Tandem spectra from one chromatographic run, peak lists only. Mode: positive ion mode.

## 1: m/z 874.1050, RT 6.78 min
874.103 = 100, 871.619 = 8, 871.122 = 8, 872.122 = 4, 563.375 = 3, 621.416 = 2, 117.087 = 2, 244.164 = 2, 447.297 = 2, 186.122 = 2

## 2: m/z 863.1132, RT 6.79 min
244.167 = 100, 215.145 = 97, 273.187 = 85, 302.209 = 83, 117.088 = 70, 175.132 = 65, 186.122 = 58, 389.256 = 56, 331.228 = 50, 233.174 = 49

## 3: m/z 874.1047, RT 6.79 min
874.102 = 100, 871.621 = 9, 871.126 = 9, 872.128 = 5, 737.504 = 3, 273.189 = 2, 186.127 = 2, 233.177 = 2, 563.384 = 2, 621.416 = 2

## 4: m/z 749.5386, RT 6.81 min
175.132 = 100, 117.089 = 77, 166.126 = 63, 99.078 = 56, 108.083 = 43, 233.175 = 42, 291.214 = 34, 748.010 = 32, 186.123 = 28, 206.142 = 28

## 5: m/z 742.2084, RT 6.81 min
175.132 = 100, 117.087 = 91, 108.083 = 64, 233.174 = 32, 309.283 = 22, 157.121 = 21, 166.126 = 20, 291.215 = 19, 101.093 = 18, 195.148 = 17

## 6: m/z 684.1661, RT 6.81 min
117.087 = 100, 175.132 = 78, 681.562 = 49, 166.128 = 48, 366.137 = 45, 233.175 = 42, 137.104 = 40, 680.556 = 40, 176.142 = 24, 108.085 = 24

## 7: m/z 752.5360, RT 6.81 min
117.087 = 100, 752.533 = 99, 175.132 = 68, 108.083 = 65, 186.123 = 54, 233.172 = 46, 309.280 = 39, 166.127 = 39, 137.104 = 36, 389.252 = 32

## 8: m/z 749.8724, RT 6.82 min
175.131 = 100, 117.087 = 82, 166.125 = 69, 233.177 = 58, 731.503 = 42, 291.216 = 39, 137.104 = 37, 224.168 = 33, 157.119 = 32, 195.146 = 30

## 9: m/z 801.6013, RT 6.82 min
801.605 = 100, 797.512 = 75, 798.520 = 41, 117.087 = 31, 799.522 = 28, 291.214 = 20, 175.129 = 18, 797.637 = 18, 227.201 = 14, 297.272 = 12

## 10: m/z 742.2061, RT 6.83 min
233.174 = 100, 175.130 = 96, 117.088 = 94, 137.104 = 53, 108.083 = 33, 87.042 = 31, 101.090 = 30, 309.280 = 30, 166.125 = 30, 115.072 = 23

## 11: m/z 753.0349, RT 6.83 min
753.034 = 100, 99.077 = 29, 233.172 = 29, 505.335 = 27, 117.088 = 25, 175.132 = 25, 273.188 = 24, 157.123 = 19, 186.123 = 19, 166.125 = 19

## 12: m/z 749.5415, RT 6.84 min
117.088 = 100, 233.175 = 86, 309.282 = 43, 137.103 = 39, 175.132 = 36, 99.077 = 36, 215.148 = 33, 157.121 = 32, 166.125 = 29, 505.330 = 29

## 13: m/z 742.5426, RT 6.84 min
175.131 = 100, 117.088 = 67, 233.174 = 55, 309.279 = 39, 166.125 = 34, 137.102 = 33, 108.083 = 32, 291.219 = 31, 101.093 = 23, 115.072 = 21

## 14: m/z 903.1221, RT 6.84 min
903.125 = 100, 901.619 = 60, 900.643 = 24, 899.640 = 11, 900.138 = 11, 156.093 = 7, 447.294 = 7, 115.072 = 7, 796.553 = 6, 505.336 = 5

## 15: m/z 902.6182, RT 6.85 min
902.622 = 100, 900.149 = 14, 175.135 = 9, 900.669 = 8, 900.609 = 6, 899.629 = 5, 899.141 = 4, 389.266 = 4, 117.084 = 3, 186.114 = 3

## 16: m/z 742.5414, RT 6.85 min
175.131 = 100, 117.086 = 61, 233.177 = 53, 309.282 = 35, 108.084 = 33, 137.104 = 23, 433.300 = 20, 99.075 = 19, 204.154 = 18, 740.526 = 16

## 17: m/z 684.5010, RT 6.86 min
117.088 = 100, 175.133 = 85, 233.174 = 49, 681.568 = 46, 137.103 = 33, 108.082 = 27, 366.139 = 21, 682.568 = 21, 87.039 = 20, 283.265 = 20

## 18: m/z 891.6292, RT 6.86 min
273.187 = 100, 244.168 = 96, 302.206 = 92, 117.090 = 71, 186.122 = 70, 159.135 = 62, 175.130 = 52, 115.074 = 49, 563.386 = 47, 795.540 = 46

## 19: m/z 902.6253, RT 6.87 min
902.621 = 100, 900.149 = 13, 900.643 = 13, 899.630 = 7, 215.142 = 6, 898.701 = 5, 185.115 = 5, 233.171 = 4, 186.126 = 4, 679.455 = 4

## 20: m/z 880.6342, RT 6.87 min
175.133 = 100, 233.176 = 98, 117.087 = 38, 115.072 = 34, 108.080 = 28, 195.147 = 28, 157.119 = 28, 262.199 = 27, 166.126 = 26, 204.153 = 25

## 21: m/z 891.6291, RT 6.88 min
186.122 = 100, 244.166 = 82, 215.147 = 80, 888.096 = 75, 273.187 = 65, 233.175 = 62, 175.132 = 60, 115.073 = 48, 563.375 = 44, 331.228 = 43

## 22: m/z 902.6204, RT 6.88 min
902.624 = 100, 900.636 = 10, 900.146 = 8, 186.121 = 6, 505.343 = 6, 175.132 = 4, 899.635 = 4, 101.092 = 4, 737.507 = 4, 795.543 = 3

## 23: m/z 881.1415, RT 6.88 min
117.087 = 100, 291.212 = 82, 175.131 = 76, 233.176 = 49, 204.152 = 48, 137.105 = 47, 157.122 = 42, 262.194 = 33, 349.256 = 33, 217.106 = 30

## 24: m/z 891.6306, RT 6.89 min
302.210 = 100, 244.166 = 86, 175.130 = 84, 273.184 = 84, 99.075 = 72, 186.121 = 66, 563.382 = 65, 447.290 = 64, 117.087 = 60, 621.419 = 59

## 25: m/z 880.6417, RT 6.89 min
175.133 = 100, 117.088 = 85, 233.175 = 73, 262.198 = 56, 157.120 = 41, 137.104 = 39, 101.091 = 38, 115.073 = 29, 291.218 = 28, 166.125 = 28

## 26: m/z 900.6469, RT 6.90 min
900.645 = 100, 175.131 = 28, 117.088 = 23, 795.523 = 23, 899.143 = 22, 680.469 = 19, 233.175 = 19, 506.332 = 19, 563.373 = 18, 157.119 = 17

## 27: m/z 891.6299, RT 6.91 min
273.186 = 100, 244.165 = 88, 233.174 = 83, 175.131 = 70, 117.088 = 60, 215.144 = 60, 186.122 = 53, 302.206 = 47, 331.226 = 46, 447.297 = 46

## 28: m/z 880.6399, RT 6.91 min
117.088 = 100, 175.130 = 99, 233.174 = 80, 137.104 = 49, 262.197 = 48, 157.122 = 39, 108.083 = 38, 204.151 = 34, 291.216 = 31, 166.125 = 30

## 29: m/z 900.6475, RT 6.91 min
900.642 = 100, 233.173 = 32, 117.088 = 32, 175.130 = 23, 244.171 = 22, 737.502 = 21, 679.461 = 20, 447.304 = 19, 273.182 = 19, 157.121 = 17

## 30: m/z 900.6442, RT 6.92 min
900.648 = 100, 389.252 = 25, 447.293 = 23, 175.132 = 22, 186.123 = 20, 563.374 = 19, 621.418 = 18, 679.459 = 17, 737.511 = 15, 302.207 = 14

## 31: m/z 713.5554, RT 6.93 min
713.550 = 100, 710.465 = 25, 711.482 = 14, 283.261 = 14, 309.276 = 10, 147.113 = 7, 206.138 = 6, 711.153 = 6, 679.455 = 6, 710.120 = 5

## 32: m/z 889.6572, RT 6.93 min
273.187 = 100, 117.087 = 85, 244.167 = 79, 175.131 = 77, 447.297 = 71, 679.460 = 66, 621.417 = 64, 737.507 = 63, 887.594 = 61, 795.543 = 60

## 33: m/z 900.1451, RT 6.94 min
900.145 = 100, 331.229 = 18, 505.331 = 17, 737.505 = 17, 175.132 = 15, 447.286 = 14, 389.258 = 13, 215.147 = 13, 795.537 = 13, 563.379 = 12

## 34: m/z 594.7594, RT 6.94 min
117.088 = 100, 108.082 = 100, 137.105 = 49, 447.296 = 46, 175.132 = 39, 307.265 = 38, 99.076 = 36, 195.141 = 35, 233.175 = 33, 215.155 = 26

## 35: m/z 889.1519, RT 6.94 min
186.123 = 100, 273.187 = 96, 244.166 = 82, 302.209 = 78, 117.087 = 77, 215.143 = 76, 679.457 = 70, 505.335 = 59, 233.174 = 58, 737.503 = 56

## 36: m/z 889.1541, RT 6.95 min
302.208 = 100, 273.187 = 93, 186.123 = 81, 244.167 = 78, 175.130 = 73, 117.088 = 73, 215.144 = 70, 563.379 = 64, 447.296 = 58, 101.092 = 58

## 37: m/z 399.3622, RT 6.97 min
399.366 = 100, 299.163 = 14, 109.059 = 12, 83.080 = 11, 381.349 = 10, 163.074 = 10, 199.074 = 8, 217.192 = 7, 303.309 = 7, 175.145 = 7

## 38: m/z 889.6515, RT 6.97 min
244.165 = 100, 273.187 = 88, 175.132 = 81, 302.207 = 73, 215.143 = 66, 186.124 = 63, 331.227 = 62, 737.499 = 59, 117.088 = 59, 101.092 = 56

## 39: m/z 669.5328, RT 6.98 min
669.525 = 100, 666.442 = 22, 607.391 = 15, 311.295 = 8, 667.431 = 6, 551.326 = 6, 495.263 = 6, 217.177 = 5, 667.591 = 5, 667.548 = 5

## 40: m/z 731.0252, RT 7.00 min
731.023 = 100, 309.277 = 56, 728.037 = 32, 728.507 = 30, 727.505 = 26, 728.567 = 18, 395.377 = 15, 310.284 = 14, 727.608 = 13, 177.113 = 12

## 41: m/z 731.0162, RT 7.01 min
731.023 = 100, 728.015 = 45, 309.277 = 38, 728.527 = 36, 727.491 = 32, 727.526 = 30, 729.040 = 17, 310.284 = 14, 108.081 = 13, 291.195 = 13

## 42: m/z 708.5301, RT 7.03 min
365.137 = 100, 706.481 = 25, 366.141 = 18, 706.817 = 17, 309.277 = 16, 177.115 = 11, 706.151 = 11, 706.673 = 9, 323.081 = 9, 367.147 = 8

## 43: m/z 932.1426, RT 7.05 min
932.146 = 100, 930.633 = 90, 929.602 = 22, 929.690 = 14, 333.258 = 14, 186.124 = 13, 204.151 = 12, 928.642 = 11, 157.116 = 11, 729.049 = 11

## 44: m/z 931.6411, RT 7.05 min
931.639 = 100, 389.267 = 13, 928.645 = 13, 929.659 = 12, 929.157 = 11, 927.677 = 9, 929.591 = 9, 928.146 = 9, 360.740 = 8, 621.445 = 8

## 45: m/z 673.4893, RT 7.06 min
670.534 = 100, 365.140 = 31, 671.527 = 24, 669.519 = 13, 283.262 = 9, 175.141 = 9, 83.079 = 8, 630.460 = 8, 259.832 = 8, 283.221 = 8

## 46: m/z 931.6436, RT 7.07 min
931.643 = 100, 929.670 = 28, 929.160 = 26, 928.675 = 10, 929.601 = 8, 117.082 = 7, 291.213 = 7, 233.182 = 6, 157.102 = 5, 342.919 = 4

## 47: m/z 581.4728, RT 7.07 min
581.478 = 100, 562.520 = 28, 262.256 = 27, 579.488 = 13, 280.262 = 9, 117.089 = 8, 415.337 = 7, 544.510 = 7, 544.541 = 7, 85.099 = 7

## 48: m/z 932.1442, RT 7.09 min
932.143 = 100, 930.640 = 36, 929.657 = 11, 929.578 = 10, 929.150 = 9, 175.132 = 7, 928.644 = 6, 928.166 = 5, 244.164 = 5, 737.506 = 5

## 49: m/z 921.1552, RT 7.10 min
273.187 = 100, 302.210 = 97, 244.165 = 81, 175.132 = 72, 117.088 = 62, 186.122 = 57, 505.342 = 53, 795.538 = 50, 679.463 = 50, 233.179 = 47

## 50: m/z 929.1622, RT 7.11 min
929.165 = 100, 302.208 = 14, 99.076 = 12, 925.736 = 11, 175.130 = 10, 273.188 = 10, 244.164 = 10, 926.709 = 9, 215.149 = 8, 737.506 = 8

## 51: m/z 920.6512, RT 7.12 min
175.132 = 100, 302.207 = 79, 215.146 = 75, 186.123 = 66, 273.187 = 64, 117.088 = 64, 795.546 = 58, 244.169 = 54, 505.342 = 52, 233.175 = 49

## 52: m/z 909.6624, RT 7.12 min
233.175 = 100, 175.132 = 99, 117.087 = 47, 137.105 = 42, 166.128 = 39, 262.196 = 38, 157.117 = 35, 291.216 = 35, 115.072 = 34, 101.093 = 27

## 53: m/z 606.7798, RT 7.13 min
117.087 = 100, 137.103 = 62, 175.132 = 62, 227.199 = 48, 99.076 = 45, 233.174 = 44, 108.080 = 41, 365.144 = 19, 166.123 = 19, 101.095 = 18

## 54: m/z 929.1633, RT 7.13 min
929.166 = 100, 925.728 = 40, 621.422 = 34, 447.296 = 26, 680.482 = 24, 795.545 = 24, 679.457 = 22, 563.377 = 20, 926.728 = 20, 117.089 = 20

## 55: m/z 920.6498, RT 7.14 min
117.088 = 100, 302.207 = 98, 215.145 = 80, 737.503 = 73, 447.305 = 70, 175.130 = 67, 331.230 = 65, 273.187 = 65, 389.264 = 60, 99.076 = 59

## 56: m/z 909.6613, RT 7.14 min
233.175 = 100, 175.131 = 84, 117.088 = 53, 108.082 = 46, 291.216 = 44, 204.153 = 43, 262.197 = 37, 115.074 = 23, 166.125 = 22, 101.092 = 20

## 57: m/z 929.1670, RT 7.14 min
929.165 = 100, 505.330 = 34, 331.230 = 30, 621.416 = 28, 925.727 = 27, 679.463 = 24, 389.250 = 23, 927.183 = 22, 853.576 = 21, 273.202 = 20

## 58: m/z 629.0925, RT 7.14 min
629.095 = 100, 625.503 = 36, 626.513 = 20, 175.132 = 13, 193.773 = 12, 213.789 = 8, 467.309 = 7, 233.174 = 7, 133.082 = 7, 319.171 = 6

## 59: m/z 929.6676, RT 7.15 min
929.664 = 100, 795.547 = 19, 621.420 = 18, 244.164 = 17, 925.717 = 17, 737.501 = 16, 447.295 = 14, 738.495 = 13, 115.071 = 13, 926.682 = 12

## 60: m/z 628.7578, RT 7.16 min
628.757 = 100, 626.503 = 31, 213.121 = 23, 186.121 = 22, 625.493 = 22, 117.087 = 20, 247.827 = 17, 137.106 = 16, 357.204 = 15, 175.127 = 14

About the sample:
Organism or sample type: Homo sapiens
Instrument: maXis
Sample: clinical group: healthy; material: skin
Study: DrugMetabolism
